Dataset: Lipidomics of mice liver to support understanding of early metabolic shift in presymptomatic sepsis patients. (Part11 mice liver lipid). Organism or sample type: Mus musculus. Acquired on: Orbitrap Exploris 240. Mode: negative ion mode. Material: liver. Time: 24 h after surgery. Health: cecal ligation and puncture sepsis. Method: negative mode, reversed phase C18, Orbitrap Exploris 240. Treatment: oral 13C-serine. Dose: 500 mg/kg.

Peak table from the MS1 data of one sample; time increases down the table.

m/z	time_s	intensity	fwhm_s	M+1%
893.172	489	9.3e4	9	-
318.023	489	7.1e4	14	-
840.454	489	6.5e4	9	58
260.932	489	6.2e4	16	-
835.458	489	6.0e4	7	-
905.151	490	2.3e5	9	59
772.466	490	2.1e5	8	38
812.475	490	1.8e5	8	47
816.179	490	1.2e5	8	-
902.426	490	9.2e4	12	55
1048.428	490	8.6e4	9	-
467.190	490	6.4e4	11	-
850.482	491	3.3e5	9	44
810.565	491	3.1e5	9	50
904.153	491	2.5e5	11	-
790.538	491	2.0e5	10	-
958.533	491	1.9e5	11	-
306.937	491	1.6e5	36	-
492.109	491	1.3e5	51	37
974.423	491	1.2e5	9	-
1110.400	491	7.0e4	14	-
900.181	491	6.5e4	9	-
859.186	491	6.2e4	9	75
970.415	491	6.1e4	9	51
567.088	491	1.9e5	7	48
502.138	491	1.8e5	30	32
980.440	491	1.6e5	10	69
924.077	491	1.4e5	9	-
798.469	491	1.2e5	8	72
828.491	491	1.1e5	9	73
521.083	491	9.5e4	7	51
791.561	491	7.5e4	9	-
1430.021	491	7.3e4	7	90
859.433	491	7.1e4	9	76
896.562	492	3.5e5	10	-
788.523	492	3.0e5	9	46
1042.411	492	1.3e5	9	48
918.471	492	1.1e5	9	57
834.451	492	1.0e5	9	-
274.960	492	8.8e4	28	-
866.457	492	8.8e4	10	56
1027.523	492	6.6e4	9	-
898.569	492	6.2e4	9	-
246.965	492	5.9e4	36	-
875.158	493	8.7e4	15	-
300.013	493	6.5e4	10	-
876.474	493	1.5e5	11	55
959.536	493	1.0e5	10	50
928.427	493	6.8e4	9	-
667.141	494	1.9e5	7	66
1026.520	494	1.0e5	11	-
944.460	494	9.5e4	9	47
308.908	494	9.2e4	56	-
636.278	494	5.8e4	7	-
880.539	494	5.8e4	10	-
814.500	495	1.8e5	8	49
882.489	495	6.2e4	9	46
207.837	496	3.0e5	43	-
217.866	496	1.7e5	27	-
225.897	496	1.5e5	4	-
255.822	496	1.5e5	45	-
229.921	496	1.4e5	48	-
263.889	496	1.0e5	48	-
209.834	496	9.3e4	47	-
257.819	497	1.5e5	49	-
636.482	498	1.0e5	11	43
568.494	498	3.2e5	9	37
585.485	498	1.3e5	8	37
558.466	499	1.6e5	9	44
205.840	502	2.9e5	45	-
215.868	502	2.5e5	31	-
218.817	502	8.6e4	41	-
220.814	502	7.0e4	46	-
228.846	502	7.0e4	41	-
252.927	502	7.0e4	10	-
219.892	502	7.0e4	44	-
303.939	502	6.8e4	44	-
974.469	503	5.8e4	8	46
812.543	504	1.0e5	9	51
836.540	504	8.0e4	9	54
874.497	504	6.8e4	9	-
844.511	504	1.3e5	9	54
906.480	504	8.6e4	9	49
223.840	504	7.1e4	56	-
860.471	504	6.0e4	9	-
790.537	505	2.4e5	9	55
902.495	505	6.3e4	10	-
870.481	506	3.1e5	10	57
938.467	506	2.0e5	10	53
908.563	506	1.3e5	8	43
798.481	506	1.2e5	9	-
1006.454	506	9.7e4	8	-
838.491	506	8.8e4	9	50
1000.439	506	6.9e4	10	64
824.484	506	5.9e4	9	-
1068.425	506	5.8e4	10	59
221.842	506	3.4e5	53	-
816.576	506	3.3e5	11	51
876.498	506	1.7e5	9	54
944.485	506	6.1e4	9	55
